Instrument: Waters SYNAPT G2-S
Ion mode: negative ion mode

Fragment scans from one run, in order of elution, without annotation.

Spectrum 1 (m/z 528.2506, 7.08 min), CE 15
++++ 50-100%	448.2969 / 528.2510
+++ 20-50%	449.2988
++ 5-20%	402.2928 / 404.3086

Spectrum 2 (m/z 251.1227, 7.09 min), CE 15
++++ 50-100%	183.1352 / 251.1235
+++ 20-50%	184.1407 / 205.1198
++ 5-20%	80.9651 / 117.0338 / 137.0258 / 148.9916 / 150.9837 / 155.1040 / 155.1318 / 165.0200 / 171.1164 / 177.8992 / 205.8119 / 206.1192 / 222.0232 / 226.2262

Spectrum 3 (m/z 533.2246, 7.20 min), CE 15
++++ 50-100%	465.2397
+++ 20-50%	466.2415
++ 5-20%	533.2228
+ 0-5%	467.2452

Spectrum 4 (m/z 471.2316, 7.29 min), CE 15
++++ 50-100%	471.2322
++ 5-20%	96.9596
+ 0-5%	98.9568 / 373.2672

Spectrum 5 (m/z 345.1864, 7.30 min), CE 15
++++ 50-100%	171.1401 / 345.1857
+++ 20-50%	85.0289 / 96.9594 / 277.1399
++ 5-20%	99.0066 / 114.0277 / 133.0630 / 153.1266 / 172.1391 / 185.1562 / 221.1537 / 229.1585 / 243.1316 / 249.0159 / 257.1901 / 287.0976 / 299.1359

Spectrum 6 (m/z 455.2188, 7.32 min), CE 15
++++ 50-100%	281.2081 / 455.2158
+++ 20-50%	96.9594 / 113.0219 / 135.0829 / 221.1905 / 244.8130 / 279.1507 / 283.1857 / 321.1302 / 323.2125 / 344.8674 / 370.1704
++ 5-20%	72.0175 / 84.0219 / 99.0064 / 279.8390 / 372.1883

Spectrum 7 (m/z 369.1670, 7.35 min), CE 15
++++ 50-100%	369.1671
++ 5-20%	96.9603 / 301.1080
+ 0-5%	85.0314 / 98.9547 / 113.0239 / 162.0705 / 193.1208 / 195.1359 / 195.1465 / 205.1591 / 261.8034 / 263.1987 / 271.0432 / 309.2361 / 311.1245 / 350.2330 / 358.2317

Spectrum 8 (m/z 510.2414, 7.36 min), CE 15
++++ 50-100%	446.2818 / 510.2418
++ 5-20%	96.9599 / 430.2848
+ 0-5%	431.2902

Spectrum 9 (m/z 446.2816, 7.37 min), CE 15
++++ 50-100%	446.2822
+ 0-5%	74.0244 / 402.2932 / 403.2970

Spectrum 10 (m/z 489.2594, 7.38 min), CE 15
++++ 50-100%	446.2821
++ 5-20%	447.2854

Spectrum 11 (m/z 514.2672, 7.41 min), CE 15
++++ 50-100%	446.2832
+++ 20-50%	447.2805 / 447.2888 / 514.2660
++ 5-20%	96.9603 / 117.9535 / 153.0909 / 232.8676 / 266.0796 / 322.1335 / 339.1690 / 445.2735 / 446.6562 / 448.2910 / 467.2568 / 468.2623 / 469.2595 / 503.9639

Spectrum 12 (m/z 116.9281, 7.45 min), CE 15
++++ 50-100%	99.9257 / 116.9264
+++ 20-50%	83.9285 / 100.9255 / 101.9252

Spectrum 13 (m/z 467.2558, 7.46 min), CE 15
++++ 50-100%	430.2004
+++ 20-50%	85.0285 / 112.9851 / 113.0221 / 197.0197 / 206.8981 / 224.9353 / 255.9498 / 274.1865 / 293.2039 / 295.2235 / 333.2028 / 369.1582 / 399.1682 / 399.1833 / 425.5063 / 467.2523
++ 5-20%	277.2124

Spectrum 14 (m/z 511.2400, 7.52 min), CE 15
++++ 50-100%	311.0818 / 339.2441 / 395.2363 / 446.2816 / 511.2448
+++ 20-50%	57.0358 / 85.0307 / 208.0765 / 244.9034 / 288.0021 / 337.1709 / 408.6753 / 416.0400 / 425.2631 / 431.2952 / 437.2265 / 446.2921 / 468.1466

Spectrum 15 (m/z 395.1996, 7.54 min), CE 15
++++ 50-100%	395.1996
++ 5-20%	177.1218 / 366.6825
+ 0-5%	102.9307 / 102.9562 / 129.0184 / 130.9659 / 151.1511 / 186.9278 / 193.1748 / 221.1546 / 293.1668 / 337.1869 / 339.7659 / 345.0208 / 349.8000 / 378.0487 / 379.1995

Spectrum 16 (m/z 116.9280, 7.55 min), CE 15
++++ 50-100%	99.9247
+++ 20-50%	116.9275
++ 5-20%	73.9790

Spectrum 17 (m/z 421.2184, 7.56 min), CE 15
++++ 50-100%	421.2186
++ 5-20%	199.8437 / 216.9612 / 361.2126 / 377.0292
+ 0-5%	62.0926 / 114.9338 / 159.8902 / 175.0227 / 220.9546 / 262.7804 / 268.0880 / 314.0655 / 325.0843 / 354.1691 / 361.1428 / 361.2208 / 379.0985

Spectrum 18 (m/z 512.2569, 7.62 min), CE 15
++++ 50-100%	432.3029 / 512.2570
+++ 20-50%	433.3063
++ 5-20%	388.3141
+ 0-5%	434.3083

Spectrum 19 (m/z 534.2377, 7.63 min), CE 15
++++ 50-100%	534.2379
+ 0-5%	95.9476 / 96.9595 / 371.3047 / 381.2015 / 391.6833 / 409.2327 / 414.2926 / 437.2226 / 439.2365 / 439.2468

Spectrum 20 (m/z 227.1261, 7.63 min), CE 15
++++ 50-100%	125.4939
+++ 20-50%	79.9562 / 149.0922 / 183.1375
++ 5-20%	86.2678

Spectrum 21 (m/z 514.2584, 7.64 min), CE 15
++++ 50-100%	433.3069 / 514.2582
+++ 20-50%	432.3042 / 434.3102
++ 5-20%	434.2993 / 435.3172
+ 0-5%	178.1209 / 389.3183 / 457.2707

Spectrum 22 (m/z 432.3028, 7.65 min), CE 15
++++ 50-100%	432.3033
++ 5-20%	112.0107 / 142.0606 / 363.2545 / 367.0960
+ 0-5%	196.8276 / 235.8228 / 283.7993 / 329.1267 / 336.3561 / 342.0812 / 368.2533 / 387.1671 / 388.3105 / 389.2408 / 390.2230

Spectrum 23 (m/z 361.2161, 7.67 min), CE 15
++++ 50-100%	361.2147
++ 5-20%	85.0311 / 343.2026
+ 0-5%	95.0152 / 96.0174 / 106.9064 / 115.0050 / 117.0199 / 216.8674 / 221.0693 / 221.9022 / 223.9822 / 228.8235 / 238.0223 / 273.1790 / 287.0532 / 287.1998 / 356.1812

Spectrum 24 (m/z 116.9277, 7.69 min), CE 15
++++ 50-100%	99.9266
+++ 20-50%	99.9224 / 101.9230 / 116.9253

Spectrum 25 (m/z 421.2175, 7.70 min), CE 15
++++ 50-100%	421.2162
++ 5-20%	80.9661 / 124.0067 / 151.9213 / 200.8779 / 221.8455 / 223.0987 / 235.1689 / 247.1643 / 355.9252
+ 0-5%	81.9632 / 82.9671 / 108.9904 / 133.0641 / 150.9837 / 207.0024 / 375.1735

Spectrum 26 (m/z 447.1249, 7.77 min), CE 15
++++ 50-100%	447.1219
+++ 20-50%	133.0628 / 247.1641 / 257.0189 / 271.2240 / 363.2470 / 443.1544
++ 5-20%	187.0851 / 218.8104 / 223.8866 / 241.1318 / 265.0069 / 305.0455 / 307.2239 / 402.2002 / 405.2530 / 407.0028 / 420.5067

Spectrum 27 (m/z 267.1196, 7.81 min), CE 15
++++ 50-100%	179.1423 / 223.1309
+++ 20-50%	180.1459
++ 5-20%	163.1104 / 178.1297 / 224.1332
+ 0-5%	120.0577 / 132.9656 / 177.1302 / 263.1330

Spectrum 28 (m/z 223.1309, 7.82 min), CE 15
++++ 50-100%	131.0377 / 136.0066 / 136.9376 / 223.1304
+++ 20-50%	96.9579 / 195.1354

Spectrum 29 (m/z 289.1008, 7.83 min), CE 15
++++ 50-100%	96.9602
+++ 20-50%	100.9326 / 160.0892 / 166.9897 / 182.1558 / 196.0877 / 231.1714 / 231.9798 / 244.1707

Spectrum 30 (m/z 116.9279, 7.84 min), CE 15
++++ 50-100%	99.9250 / 116.9282
++ 5-20%	66.0804 / 100.9254
